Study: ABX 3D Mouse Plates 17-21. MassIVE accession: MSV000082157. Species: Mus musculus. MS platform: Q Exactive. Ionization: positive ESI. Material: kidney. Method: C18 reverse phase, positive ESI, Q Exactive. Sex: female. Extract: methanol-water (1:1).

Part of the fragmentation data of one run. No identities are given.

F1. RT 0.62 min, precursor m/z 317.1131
> 20 % | 317.1130
5–20 % | 70.0656; 223.0011; 257.0925
≤ 5 % | 60.0448; 115.9871; 199.9875

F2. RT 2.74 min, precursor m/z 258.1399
> 20 % | 140.0686; 258.1406
5–20 % | 55.0420; 81.9622; 85.0363

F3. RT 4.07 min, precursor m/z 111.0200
> 20 % | 69.9343; 70.9421; 70.9582; 87.0041; 88.0043; 97.0096
5–20 % | 55.0550; 55.9351; 88.9523; 88.9685; 89.0019; 98.0076
≤ 5 % | 55.0186; 56.9655; 57.9355; 67.0546; 68.9632; 72.9377; 77.9992; 79.0549; 83.0495; 83.0608; 87.9448; 90.9482; 93.0702

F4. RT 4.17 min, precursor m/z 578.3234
> 20 % | 475.2582; 491.2549
5–20 % | 142.9911; 149.0145; 349.2348; 414.9295; 492.2607
≤ 5 % | 71.0236

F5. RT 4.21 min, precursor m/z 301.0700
> 20 % | 245.0471
5–20 % | 227.0370; 243.0322; 246.0507
≤ 5 % | 53.9024; 72.9376; 82.9376; 161.9256; 199.1138; 215.0359; 225.0214; 249.0436; 263.0580

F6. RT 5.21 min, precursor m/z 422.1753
> 20 % | 348.1375; 349.1455; 367.1563
5–20 % | 90.9476; 313.1266; 350.1516
≤ 5 % | 55.9350; 72.9375; 216.8697; 217.0320; 244.8823; 259.0640

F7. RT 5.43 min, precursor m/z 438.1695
> 20 % | 365.1401
5–20 % | 93.8817; 116.0578; 320.0328; 347.1303

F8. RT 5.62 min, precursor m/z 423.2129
> 20 % | 89.1130; 96.9872; 98.8739; 99.9116; 101.9477; 292.8983; 349.1714; 367.1811

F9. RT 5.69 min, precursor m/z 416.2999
> 20 % | 119.0855; 120.0889; 293.2119
5–20 % | 367.2467
≤ 5 % | 81.0701; 106.8458; 121.8323

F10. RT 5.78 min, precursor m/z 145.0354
> 20 % | 121.9662; 122.0193
5–20 % | 62.9295; 97.0077; 103.9556; 120.9649
≤ 5 % | 61.9283; 63.9280; 78.9973; 84.9599; 90.9479; 104.0088; 117.0701; 118.9671; 122.9639

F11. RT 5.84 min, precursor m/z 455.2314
> 20 % | 317.1786; 335.1896
5–20 % | 336.1926; 353.2013
≤ 5 % | 59.0830; 75.9673; 104.1072; 224.9545; 249.8467; 318.1839; 373.7523

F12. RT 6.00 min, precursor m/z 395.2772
> 20 % | 395.2765
≤ 5 % | 167.1726
